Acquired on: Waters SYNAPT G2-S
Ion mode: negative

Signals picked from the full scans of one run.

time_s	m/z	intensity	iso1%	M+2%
239	273.136	2.6e2	-	-
240	418.209	3.6e3	28	-
240	282.135	2.2e3	-	-
240	591.174	1.5e3	-	-
240	349.188	1.3e3	-	-
240	505.100	1.1e3	-	-
240	387.130	9.9e2	-	-
240	272.150	5.2e2	-	-
240	323.059	3.9e2	-	-
240	273.077	3.5e2	-	-
240	436.128	2.8e2	-	-
240	283.155	2.6e2	-	-
241	984.375	1.8e3	32	-
241	480.693	1.7e3	43	-
241	347.172	1.1e3	19	-
241	270.135	7.6e2	-	-
241	387.001	4.1e2	-	-
241	253.107	3.7e2	-	-
241	247.155	3.6e2	-	-
241	391.196	3.4e2	-	-
241	207.101	2.8e2	-	-
242	297.098	1.4e3	-	-
242	475.089	6.7e2	-	-
242	593.187	6.4e2	-	-
242	536.183	4.6e2	-	-
242	545.098	4.0e2	-	-
242	130.966	3.9e2	-	-
242	322.012	3.8e2	-	-
242	316.122	2.9e2	-	-
244	361.188	2.4e3	-	-
244	465.199	2.3e3	-	-
244	1137.564	1.8e3	65	-
244	287.187	1.5e3	-	-
244	276.088	1.4e3	-	-
244	266.140	8.9e2	-	-
244	208.098	8.9e2	15	-
244	351.017	6.4e2	-	-
244	299.151	4.9e2	-	-
244	240.123	4.1e2	-	-
245	413.150	2.8e3	16	-
245	225.054	2.5e3	-	-
245	435.133	2.3e3	25	-
245	419.167	2.1e3	-	-
245	271.050	2.0e3	-	-
245	307.047	1.8e3	-	-
245	329.029	1.5e3	-	-
245	323.011	1.4e3	12	-
245	395.133	1.2e3	-	-
245	411.126	1.0e3	-	-
245	287.023	9.9e2	-	-
245	428.115	9.5e2	-	-
245	410.128	9.5e2	-	-
245	390.149	7.5e2	-	-
245	255.161	7.3e2	-	-
245	277.067	5.9e2	-	-
245	451.106	5.1e2	-	-
245	229.018	4.3e2	-	-
245	257.103	3.9e2	-	-
245	393.067	3.6e2	-	-
245	306.140	2.7e2	-	-
245	317.196	2.4e2	-	-
246	170.082	3.5e3	11	-
246	348.149	2.6e3	22	-
246	123.081	1.7e3	-	-
246	143.107	1.5e3	-	-
246	321.155	1.2e3	-	-
246	218.086	9.8e2	-	-
246	397.186	6.7e2	-	-
246	319.141	5.6e2	-	-
246	241.109	5.1e2	-	-
246	351.012	5.0e2	-	-
246	344.993	4.5e2	-	-
246	432.225	3.7e2	-	-
246	385.150	2.7e2	-	-
246	332.022	2.6e2	-	-
247	195.114	4.2e3	-	-
247	175.025	2.8e3	-	-
247	242.140	2.4e3	-	-
247	567.179	2.0e3	-	-
247	573.196	1.7e3	-	-
247	164.084	9.3e2	-	-
247	838.403	7.7e2	-	-
247	913.383	7.4e2	-	-
247	461.110	6.0e2	-	-
247	152.002	4.8e2	-	-
247	259.156	4.3e2	-	-
247	447.212	4.0e2	-	-
247	149.060	3.4e2	-	-
247	226.030	3.3e2	-	-
247	463.178	2.9e2	-	-
248	461.075	3.5e3	20	12
248	363.107	3.4e3	16	-
248	113.024	2.6e3	-	-
248	409.113	2.0e3	-	-
248	165.092	1.8e3	-	-
248	721.213	8.7e2	-	-
248	1103.445	7.2e2	-	-
248	323.114	6.9e2	-	-
248	507.150	5.8e2	-	-
248	425.182	5.4e2	-	-
248	441.050	5.2e2	-	-
248	379.080	5.2e2	-	-
248	583.147	4.9e2	-	-
248	271.116	4.1e2	-	-
248	477.051	4.0e2	-	-
248	598.123	3.2e2	-	-
248	431.099	2.7e2	-	-
249	311.114	1.5e3	-	-
249	417.214	1.1e3	-	-
249	347.135	6.1e2	-	-
249	271.156	4.9e2	-	-
249	337.038	4.1e2	-	-
249	425.091	2.8e2	-	-
249	437.239	2.5e2	-	-
250	321.011	3.5e3	14	-
250	184.098	2.1e3	-	-
250	418.209	1.7e3	28	-
250	228.124	6.6e2	-	-
250	186.113	4.5e2	-	-
250	245.012	4.1e2	-	-
251	196.098	1.2e3	-	-
251	383.172	1.2e3	-	-
251	429.213	6.9e2	25	-
251	193.035	6.2e2	-	-
251	281.140	2.9e2	-	-
252	266.104	2.2e3	-	-
252	270.135	1.6e3	-	-
252	491.085	4.9e2	-	-
252	519.151	3.4e2	-	-
252	204.005	2.8e2	-	-
252	281.104	2.4e2	-	-
253	263.129	2.0e3	-	-
253	351.018	1.0e3	29	-
253	1021.567	9.6e2	-	-
253	199.098	6.0e2	-	-
253	294.137	6.0e2	-	-
253	139.076	5.3e2	-	-
253	375.165	4.5e2	-	-
253	174.056	4.1e2	-	-
253	130.066	3.5e2	-	-
255	489.141	3.1e3	20	-
255	268.119	9.2e2	-	-
255	201.113	7.8e2	-	-
255	334.059	7.8e2	-	-
255	206.028	5.6e2	-	-
255	455.156	3.9e2	-	-
255	345.158	3.3e2	-	-
255	429.176	2.5e2	-	-
256	173.082	2.1e3	-	-
256	129.092	8.0e2	-	-
256	282.096	7.8e2	-	-
256	377.181	7.6e2	-	-
256	346.132	4.1e2	-	-
256	298.062	3.6e2	-	-
256	236.093	3.3e2	-	-
257	174.956	1.2e3	-	-
257	314.033	2.7e2	-	-
258	194.082	3.8e3	10	-
258	262.070	1.1e3	-	-
258	371.172	9.9e2	-	-
258	428.195	9.7e2	-	-
258	243.125	7.9e2	-	-
258	324.041	5.8e2	-	-
258	391.199	4.7e2	-	-
258	213.113	4.0e2	-	-
258	545.101	3.5e2	-	-
258	487.114	3.4e2	-	-
258	315.181	3.4e2	-	-
258	294.007	2.8e2	-	-
259	184.098	1.8e3	-	-
259	411.128	1.1e3	-	-
259	347.172	9.6e2	-	-
259	243.123	8.7e2	-	-
259	509.097	5.9e2	-	-
259	427.162	3.5e2	-	-
259	301.166	3.0e2	-	-
260	171.103	3.4e3	-	-
260	359.171	3.3e3	13	-
260	269.046	1.8e3	18	-
260	268.155	1.2e3	-	-
260	691.120	4.7e2	-	-
260	240.125	3.9e2	-	-
260	259.028	3.8e2	-	-
260	257.139	3.1e2	-	-
260	301.061	3.0e2	-	-
261	453.175	2.7e3	29	-
261	361.151	2.5e3	20	-
261	505.137	2.3e3	31	8
261	322.128	9.1e2	-	-
261	515.146	6.5e2	-	-
261	215.129	4.6e2	-	-
261	483.156	4.5e2	-	-
261	485.116	3.5e2	-	-
261	461.075	3.0e2	-	-
262	137.024	2.6e3	15	-
262	153.092	2.1e3	-	-
262	387.167	1.3e3	-	-
262	219.064	1.1e3	-	-
262	433.116	5.5e2	-	-
262	351.094	3.4e2	-	-
262	183.102	3.2e2	-	-
262	289.003	3.1e2	-	-
263	243.082	1.1e3	-	-
263	280.073	6.1e2	-	-
263	443.192	5.2e2	-	-
263	227.129	4.0e2	-	-
263	358.052	3.8e2	-	-
264	236.083	1.8e3	12	-
264	413.107	1.8e3	-	-
264	292.117	1.6e3	-	-
264	465.070	1.5e3	-	-
264	113.024	1.4e3	-	-
264	277.130	1.1e3	-	-
264	199.097	1.0e3	-	-
264	314.061	8.8e2	-	-
264	393.159	3.6e2	-	-
264	299.150	3.5e2	-	-
264	376.146	3.0e2	-	-
266	485.167	1.5e3	-	-
266	284.150	1.2e3	-	-
266	385.152	1.2e3	-	-
266	244.155	1.2e3	-	-
266	269.140	9.7e2	-	-
266	155.107	9.4e2	-	-
266	522.240	8.5e2	-	-
266	271.192	7.4e2	-	-
266	245.140	6.9e2	-	-
266	221.079	6.0e2	-	-
266	431.229	4.1e2	-	-
266	380.033	3.4e2	-	-
266	171.140	3.4e2	-	-
266	280.120	3.2e2	-	-
266	289.112	3.0e2	-	-
266	277.166	2.5e2	-	-
266	195.102	2.4e2	-	-
267	321.155	2.1e3	18	-
267	522.202	1.4e3	27	-
267	327.109	9.4e2	-	-
267	186.113	6.6e2	-	-
267	345.155	5.8e2	-	-
267	489.068	5.3e2	-	-
267	306.138	4.0e2	-	-
267	145.931	2.9e2	-	-
268	1142.574	1.4e3	77	35
268	556.116	8.4e2	30	-
268	449.111	6.1e2	38	-
268	223.098	5.7e2	-	-
268	248.900	5.1e2	-	-
268	529.136	4.9e2	-	-
268	245.139	4.9e2	-	-
268	130.966	4.8e2	-	-
268	270.050	2.9e2	-	-
268	409.208	2.6e2	-	-
269	1178.523	2.5e3	72	30
269	435.224	2.4e3	14	-
269	223.062	1.2e3	-	-
269	579.261	1.1e3	-	-
269	256.155	9.4e2	-	-
269	570.784	7.3e2	91	-
269	517.760	7.0e2	68	-
269	441.175	6.7e2	-	-
269	607.730	6.7e2	-	-
269	1118.507	6.1e2	73	-
269	493.139	4.3e2	-	-
269	346.132	4.2e2	-	-
269	261.112	3.5e2	-	-
269	252.125	3.3e2	-	-
269	695.178	3.0e2	-	-
270	203.129	4.1e3	15	-
270	433.208	1.9e3	19	-
270	230.140	1.5e3	-	-
270	185.118	1.5e3	-	-
270	254.103	1.5e3	-	-
270	285.171	1.0e3	-	-
270	283.119	9.8e2	-	-
270	461.206	7.6e2	-	-
270	395.173	7.0e2	-	-
270	241.145	5.9e2	-	-
270	363.165	4.7e2	-	-
270	361.187	4.1e2	-	-
270	656.801	4.0e2	-	-
270	325.166	2.7e2	-	-
271	180.912	1.1e3	-	-
271	207.012	7.8e2	-	-
271	194.045	6.3e2	-	-
271	425.146	5.7e2	-	-
271	271.118	5.4e2	-	-
271	150.056	5.4e2	-	-
271	186.929	4.6e2	-	-
271	387.202	4.5e2	-	-
271	417.215	3.3e2	-	-
271	323.080	2.8e2	-	-
271	262.987	2.4e2	-	-
272	515.088	2.1e3	29	15
272	269.139	1.7e3	-	-
272	273.171	1.3e3	28	-
272	237.124	7.3e2	-	-
272	299.188	3.3e2	-	-
272	219.846	2.7e2	-	-
273	243.124	1.0e3	-	-
273	231.124	7.6e2	-	-
273	691.124	4.7e2	-	-
273	146.961	3.0e2	-	-
273	381.133	3.0e2	-	-
273	266.141	2.5e2	-	-
274	198.114	2.9e3	15	-
274	368.081	2.0e3	33	-
274	155.107	1.5e3	-	-
274	398.114	1.4e3	-	-
274	373.150	1.2e3	-	-
274	234.974	1.1e3	-	-
274	679.251	1.0e3	-	-
274	450.076	8.2e2	-	-
274	427.198	6.6e2	-	-
274	419.035	5.5e2	-	-
274	543.046	4.5e2	-	-
274	508.055	4.3e2	-	-
274	326.113	3.5e2	-	-
274	244.999	2.5e2	-	-
275	473.074	1.8e3	27	-
275	387.167	1.7e3	-	-
275	212.002	1.5e3	15	-
275	327.138	1.5e3	-	-
275	297.040	8.3e2	-	-
275	433.114	7.1e2	-	-
275	403.161	5.1e2	-	-
275	509.227	4.5e2	-	-
275	153.092	2.6e2	-	-
275	135.045	2.4e2	-	-
277	477.259	3.0e3	-	-
277	383.172	2.9e3	19	-
277	380.175	8.9e2	-	-
277	695.176	3.6e2	-	-
277	209.045	2.5e2	-	-
278	142.124	4.3e3	-	-
278	254.101	3.0e3	13	-
278	135.008	2.0e3	13	-
278	505.100	1.8e3	-	-
278	286.039	1.8e3	23	-
278	435.225	1.7e3	25	-
278	316.072	1.5e3	-	-
278	515.167	1.3e3	-	-
278	722.357	1.2e3	37	-
278	329.067	1.1e3	-	-
278	419.996	5.9e2	-	-
278	427.154	5.5e2	-	-
278	267.124	4.9e2	-	-
278	319.139	4.6e2	-	-
278	346.956	3.0e2	-	-
278	317.197	2.9e2	-	-
278	463.962	2.6e2	-	-
279	368.034	8.6e2	-	-
279	336.992	4.5e2	-	-
279	516.095	3.4e2	-	-
279	334.998	2.9e2	-	-
280	295.130	1.5e3	-	-
280	395.165	1.1e3	-	-
280	461.205	8.8e2	-	-
280	359.172	4.9e2	-	-
280	110.032	4.1e2	-	-
280	463.243	3.6e2	-	-
281	374.090	7.3e2	-	-
281	549.258	4.6e2	-	-
281	277.110	2.5e2	-	-
282	267.160	2.8e3	-	-
282	285.171	1.5e3	-	-
282	322.128	4.3e2	-	-
282	185.118	3.0e2	-	-
282	691.191	2.7e2	-	-
283	263.129	2.4e3	19	-
283	419.099	1.0e3	-	-
283	221.842	2.7e2	-	-
284	514.235	1.5e3	33	-
284	563.178	6.5e2	-	-
284	219.139	4.9e2	-	-
284	181.087	4.6e2	-	-
284	612.202	3.8e2	-	-
284	329.101	3.5e2	-	-
284	322.845	2.6e2	-	-
285	261.113	3.6e3	-	-
285	282.135	1.3e3	-	-
285	508.224	1.0e3	-	-
285	199.098	8.6e2	-	-
285	247.059	7.8e2	-	-
285	243.102	7.4e2	-	-
285	134.895	5.5e2	-	-
285	137.097	4.0e2	-	-
285	381.064	3.1e2	-	-
285	577.253	2.5e2	-	-
286	109.029	2.8e3	-	-
286	361.151	2.7e3	16	-
286	387.203	1.6e3	-	-
286	260.990	8.2e2	-	-
286	184.098	7.7e2	-	-
286	525.271	4.4e2	-	-
286	201.113	4.3e2	-	-
286	238.110	3.3e2	-	-
286	271.155	3.1e2	-	-
288	256.155	7.5e2	-	-
288	389.146	5.8e2	-	-
